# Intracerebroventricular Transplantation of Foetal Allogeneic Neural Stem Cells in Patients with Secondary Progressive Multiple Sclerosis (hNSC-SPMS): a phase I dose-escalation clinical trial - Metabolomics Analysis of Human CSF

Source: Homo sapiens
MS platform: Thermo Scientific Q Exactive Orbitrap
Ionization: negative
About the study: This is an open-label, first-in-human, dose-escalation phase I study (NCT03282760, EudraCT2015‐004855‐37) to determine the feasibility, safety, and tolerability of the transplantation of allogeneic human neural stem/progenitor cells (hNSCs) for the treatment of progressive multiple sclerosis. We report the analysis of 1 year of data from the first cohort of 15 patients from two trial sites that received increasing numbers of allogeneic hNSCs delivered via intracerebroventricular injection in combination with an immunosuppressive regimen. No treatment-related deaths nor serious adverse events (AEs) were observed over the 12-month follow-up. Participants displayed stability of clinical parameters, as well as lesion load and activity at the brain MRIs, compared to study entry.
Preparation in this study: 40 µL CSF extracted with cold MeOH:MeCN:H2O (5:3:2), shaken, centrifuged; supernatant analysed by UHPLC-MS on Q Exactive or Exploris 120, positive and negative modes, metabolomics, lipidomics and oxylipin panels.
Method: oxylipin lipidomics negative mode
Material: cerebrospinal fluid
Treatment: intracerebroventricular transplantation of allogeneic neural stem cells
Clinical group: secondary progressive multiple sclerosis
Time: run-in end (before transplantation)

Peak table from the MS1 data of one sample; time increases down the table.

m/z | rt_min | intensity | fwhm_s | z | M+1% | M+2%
142.0401 | 0.91 | 4.2e4 | 27 | - | - | -
228.0890 | 0.91 | 3.3e4 | 9 | - | - | -
360.9747 | 0.91 | 3.3e4 | 7 | - | - | -
158.0352 | 0.91 | 2.9e4 | 6 | - | - | -
184.0621 | 0.91 | 2.4e4 | 4 | - | - | -
208.0726 | 0.91 | 2.4e4 | 5 | - | - | -
136.0506 | 0.91 | 2.3e5 | 26 | - | - | -
125.0346 | 0.91 | 1.7e5 | 26 | - | - | -
172.9981 | 0.91 | 1.2e5 | 3 | - | - | -
166.0614 | 0.91 | 9.1e4 | 25 | - | - | -
154.9274 | 0.91 | 8.7e4 | 18 | - | - | -
183.0269 | 0.91 | 5.2e4 | 4 | - | - | -
129.8782 | 0.91 | 4.6e4 | 10 | - | - | -
110.0235 | 0.91 | 4.4e4 | 66 | - | - | -
174.9950 | 0.91 | 4.2e4 | 2 | - | - | -
126.0298 | 0.91 | 3.9e4 | 25 | - | - | -
176.0460 | 0.91 | 3.4e4 | 7 | - | - | -
125.8913 | 0.91 | 3.3e4 | 26 | - | - | -
135.0190 | 0.91 | 2.9e4 | 4 | - | - | -
176.9000 | 0.91 | 2.8e4 | 10 | - | - | -
227.1040 | 0.91 | 2.4e4 | 3 | - | - | -
119.0240 | 0.92 | 8.6e4 | 11 | - | - | -
140.0456 | 0.92 | 8.1e4 | 21 | - | - | -
186.1131 | 0.92 | 6.5e4 | 4 | - | - | -
128.8704 | 0.92 | 6.5e4 | 10 | - | - | -
136.8907 | 0.92 | 4.4e4 | 8 | - | - | -
292.9871 | 0.92 | 4.4e4 | 12 | - | - | -
135.0666 | 0.92 | 2.8e4 | 26 | - | - | -
240.9287 | 0.92 | 2.8e4 | 3 | - | - | -
145.0512 | 0.93 | 1.5e5 | 22 | - | - | -
162.0665 | 0.93 | 1.3e5 | 65 | - | - | -
177.0775 | 0.93 | 8.0e4 | 64 | - | - | -
116.0242 | 0.93 | 7.0e4 | 65 | - | - | -
126.8799 | 0.93 | 5.5e4 | 13 | - | - | -
173.0460 | 0.93 | 5.3e4 | 8 | - | - | -
127.8725 | 0.93 | 5.3e4 | 14 | - | - | -
173.8684 | 0.93 | 4.6e4 | 11 | - | - | -
207.0885 | 0.93 | 4.5e4 | 26 | - | - | -
130.8675 | 0.93 | 4.4e4 | 12 | - | - | -
214.0733 | 0.93 | 4.0e4 | 6 | - | - | -
148.9488 | 0.93 | 3.9e4 | 14 | - | - | -
131.8753 | 0.93 | 3.5e4 | 13 | - | - | -
230.9000 | 0.93 | 2.7e4 | 3 | - | - | -
369.8778 | 0.93 | 2.3e4 | 2 | - | - | -
163.0618 | 0.93 | 1.8e5 | 22 | - | - | -
175.0619 | 0.93 | 1.2e5 | 11 | - | - | -
107.0238 | 0.93 | 1.1e5 | 62 | - | - | -
164.0459 | 0.93 | 8.5e4 | 7 | - | - | -
178.0616 | 0.93 | 6.8e4 | 20 | - | - | -
123.0189 | 0.93 | 5.6e4 | 11 | - | - | -
207.8364 | 0.93 | 5.5e4 | 12 | - | - | -
205.8394 | 0.93 | 5.4e4 | 11 | - | - | -
195.1135 | 0.93 | 5.3e4 | 7 | - | - | -
228.9029 | 0.93 | 4.6e4 | 6 | - | - | -
296.8907 | 0.93 | 4.0e4 | 6 | - | - | -
142.9953 | 0.93 | 3.7e4 | 8 | - | - | -
199.0622 | 0.93 | 3.1e4 | 8 | - | - | -
163.0508 | 0.93 | 2.7e4 | 6 | - | - | -
137.8914 | 0.93 | 2.5e4 | 12 | - | - | -
175.8655 | 0.93 | 2.5e4 | 6 | - | - | -
148.0507 | 0.94 | 3.0e5 | 24 | 1 | 8 | -
134.0349 | 0.94 | 2.2e5 | 64 | - | - | -
102.9555 | 0.94 | 1.5e5 | 14 | - | - | -
162.0189 | 0.94 | 9.3e4 | 6 | - | - | -
160.0509 | 0.94 | 9.0e4 | 9 | - | - | -
187.0620 | 0.94 | 7.7e4 | 9 | - | - | -
238.9318 | 0.94 | 7.3e4 | 12 | - | - | -
113.0344 | 0.94 | 6.9e4 | 28 | - | - | -
108.0191 | 0.94 | 6.7e4 | 64 | - | - | -
154.8976 | 0.94 | 5.4e4 | 11 | - | - | -
306.9195 | 0.94 | 5.1e4 | 10 | - | - | -
193.0726 | 0.94 | 4.7e4 | 7 | - | - | -
216.0889 | 0.94 | 4.3e4 | 9 | - | - | -
191.0568 | 0.94 | 4.2e4 | 6 | - | - | -
141.0296 | 0.94 | 4.1e4 | 9 | - | - | -
510.8519 | 0.94 | 3.2e4 | 17 | - | - | -
213.0779 | 0.94 | 2.8e4 | 5 | - | - | -
288.8590 | 0.94 | 2.5e4 | 2 | - | - | -
112.9980 | 0.94 | 2.5e4 | 127 | - | - | -
181.0613 | 0.94 | 2.4e4 | 3 | - | - | -
110.0348 | 0.95 | 1.1e5 | 64 | - | - | -
189.0777 | 0.95 | 8.8e4 | 27 | - | - | -
152.0457 | 0.95 | 7.8e4 | 20 | - | - | -
181.0501 | 0.95 | 6.9e4 | 4 | - | - | -
104.9526 | 0.95 | 6.6e4 | 13 | - | - | -
219.0885 | 0.95 | 4.5e4 | 9 | - | - | -
172.0622 | 0.95 | 4.1e4 | 22 | - | - | -
175.0138 | 0.95 | 4.0e4 | 6 | - | - | -
149.0348 | 0.95 | 3.8e4 | 11 | - | - | -
114.0185 | 0.95 | 3.6e4 | 35 | - | - | -
158.0716 | 0.95 | 3.0e4 | 7 | - | - | -
122.0349 | 0.95 | 2.3e5 | 23 | - | - | -
121.0396 | 0.95 | 1.6e5 | 65 | - | - | -
133.0397 | 0.95 | 1.4e5 | 66 | - | - | -
131.0352 | 0.95 | 1.3e5 | 9 | - | - | -
157.0512 | 0.95 | 1.1e5 | 22 | - | - | -
173.0815 | 0.95 | 9.4e4 | 9 | - | - | -
201.0776 | 0.95 | 7.1e4 | 20 | - | - | -
149.0460 | 0.95 | 6.6e4 | 21 | - | - | -
146.0351 | 0.95 | 6.6e4 | 18 | - | - | -
150.0300 | 0.95 | 4.5e4 | 8 | - | - | -
138.0299 | 0.95 | 4.3e4 | 8 | - | - | -
325.8879 | 0.95 | 4.2e4 | 15 | - | - | -
219.8453 | 0.95 | 3.3e4 | 13 | - | - | -
170.9435 | 0.95 | 3.1e4 | 13 | - | - | -
129.8700 | 0.95 | 3.1e4 | 11 | - | - | -
244.8976 | 0.95 | 2.6e4 | 2 | - | - | -
177.0402 | 0.95 | 2.3e4 | 3 | - | - | -
118.0399 | 0.96 | 9.3e4 | 32 | - | - | -
142.0653 | 0.96 | 6.3e4 | 4 | - | - | -
170.8702 | 0.96 | 4.0e4 | 14 | - | - | -
112.0504 | 0.96 | 3.6e4 | 66 | - | - | -
128.8770 | 0.96 | 3.5e4 | 14 | - | - | -
190.0730 | 0.96 | 3.3e4 | 8 | - | - | -
137.0458 | 0.96 | 3.1e4 | 7 | - | - | -
204.0892 | 0.96 | 2.8e4 | 3 | - | - | -
226.0241 | 0.96 | 2.8e4 | 3 | - | - | -
129.0448 | 0.96 | 2.6e4 | 3 | - | - | -
312.9273 | 0.96 | 2.5e4 | 11 | - | - | -
225.9155 | 0.97 | 7.3e4 | 18 | - | - | -
120.0192 | 0.97 | 3.2e4 | 65 | - | - | -
200.0936 | 0.97 | 2.4e4 | 7 | - | - | -
151.0504 | 0.97 | 1.3e5 | 69 | - | - | -
192.0773 | 0.97 | 6.9e4 | 64 | - | - | -
143.9506 | 0.97 | 2.3e4 | 4 | - | - | -
363.8809 | 0.97 | 2.2e4 | 9 | - | - | -
218.1044 | 0.98 | 2.6e4 | 5 | - | - | -
237.0993 | 0.98 | 2.1e4 | 7 | - | - | -
245.9469 | 0.99 | 1.1e5 | 42 | - | - | -
213.0490 | 0.99 | 5.9e4 | 17 | - | - | -
104.9267 | 0.99 | 4.7e4 | 50 | - | - | -
660.0009 | 0.99 | 2.6e4 | 7 | - | - | -
244.8976 | 0.99 | 2.4e4 | 7 | - | - | -
240.9288 | 0.99 | 2.2e4 | 4 | - | - | -
209.1293 | 0.99 | 2.1e4 | 2 | - | - | -
125.8982 | 0.99 | 2.1e4 | 2 | - | - | -
280.9895 | 1.00 | 8.4e4 | 21 | - | - | -
379.9065 | 1.00 | 4.4e4 | 26 | - | - | -
166.9236 | 1.00 | 4.0e4 | 25 | - | - | -
255.0878 | 1.00 | 3.2e4 | 6 | - | - | -
150.9880 | 1.00 | 2.8e4 | 3 | - | - | -
261.9420 | 1.01 | 2.6e5 | 58 | - | - | -
167.0195 | 1.01 | 1.4e5 | 5 | - | - | -
335.9167 | 1.01 | 7.3e4 | 30 | - | - | -
136.8935 | 1.01 | 6.3e4 | 14 | - | - | -
136.9088 | 1.01 | 5.1e4 | 31 | - | - | -
291.8853 | 1.01 | 5.1e4 | 4 | - | - | -
585.9818 | 1.01 | 3.6e4 | 13 | - | - | -
293.8828 | 1.01 | 3.1e4 | 2 | - | - | -
226.9659 | 1.01 | 2.7e4 | 9 | - | - | -
213.0254 | 1.01 | 2.7e4 | 3 | - | - | -
319.8726 | 1.01 | 2.6e4 | 2 | - | - | -
139.0158 | 1.01 | 2.3e4 | 6 | - | - | -
251.8856 | 1.01 | 2.1e4 | 6 | - | - | -
197.0927 | 1.01 | 5.5e4 | 68 | - | - | -
139.9071 | 1.01 | 4.6e4 | 35 | - | - | -
136.9314 | 1.01 | 3.3e4 | 51 | - | - | -
172.0972 | 1.01 | 2.6e4 | 6 | - | - | -
215.8682 | 1.01 | 2.0e4 | 3 | - | - | -
267.9291 | 1.02 | 1.0e5 | 37 | - | - | -
731.3183 | 1.02 | 9.2e4 | 4 | 2 | 82 | -
316.9482 | 1.02 | 6.0e4 | 19 | - | - | -
183.8973 | 1.02 | 5.5e4 | 30 | - | - | -
197.9019 | 1.02 | 2.9e4 | 32 | - | - | -
125.8987 | 1.02 | 2.4e4 | 9 | - | - | -
182.9000 | 1.02 | 2.1e4 | 7 | - | - | -
161.9613 | 1.03 | 1.3e5 | 43 | - | - | -
742.3091 | 1.03 | 2.7e4 | 2 | - | - | -
225.8972 | 1.03 | 2.7e4 | 33 | - | - | -
521.0831 | 1.03 | 2.1e4 | 4 | - | - | -
587.9790 | 1.03 | 2.9e4 | 13 | - | - | -
172.8672 | 1.03 | 2.6e4 | 4 | - | - | -
307.9477 | 1.04 | 4.4e4 | 46 | - | - | -
156.9585 | 1.04 | 3.9e4 | 38 | - | - | -
254.9266 | 1.04 | 3.6e4 | 45 | - | - | -
196.9714 | 1.04 | 2.4e4 | 8 | - | - | -
232.1201 | 1.04 | 2.4e4 | 4 | - | - | -
248.9606 | 1.05 | 1.1e5 | 30 | - | - | -
189.9564 | 1.05 | 6.0e4 | 58 | - | - | -
182.8959 | 1.05 | 2.2e4 | 9 | - | - | -
116.0341 | 1.05 | 2.1e4 | 8 | - | - | -
213.0778 | 1.05 | 2.0e4 | 3 | - | - | -
180.9228 | 1.05 | 2.0e4 | 4 | - | - | -
183.0769 | 1.05 | 6.6e4 | 68 | - | - | -
194.9733 | 1.05 | 5.2e4 | 65 | - | - | -
186.8650 | 1.05 | 2.5e4 | 7 | - | - | -
447.8940 | 1.05 | 2.2e4 | 9 | - | - | -
260.9163 | 1.05 | 2.1e4 | 3 | - | - | -
158.0814 | 1.06 | 5.4e4 | 6 | - | - | -
145.9663 | 1.06 | 4.9e4 | 49 | - | - | -
287.9418 | 1.06 | 4.3e4 | 33 | - | - | -
396.8913 | 1.06 | 2.2e4 | 11 | - | - | -
328.9042 | 1.07 | 3.2e4 | 48 | - | - | -
238.1198 | 1.07 | 2.4e4 | 7 | - | - | -
186.9290 | 1.07 | 4.7e4 | 49 | - | - | -
329.9015 | 1.07 | 4.3e4 | 71 | - | - | -
125.0597 | 1.07 | 2.8e4 | 4 | - | - | -
227.0935 | 1.07 | 2.2e4 | 19 | - | - | -
241.1094 | 1.07 | 2.2e4 | 8 | - | - | -
357.9245 | 1.08 | 8.5e4 | 37 | - | - | -
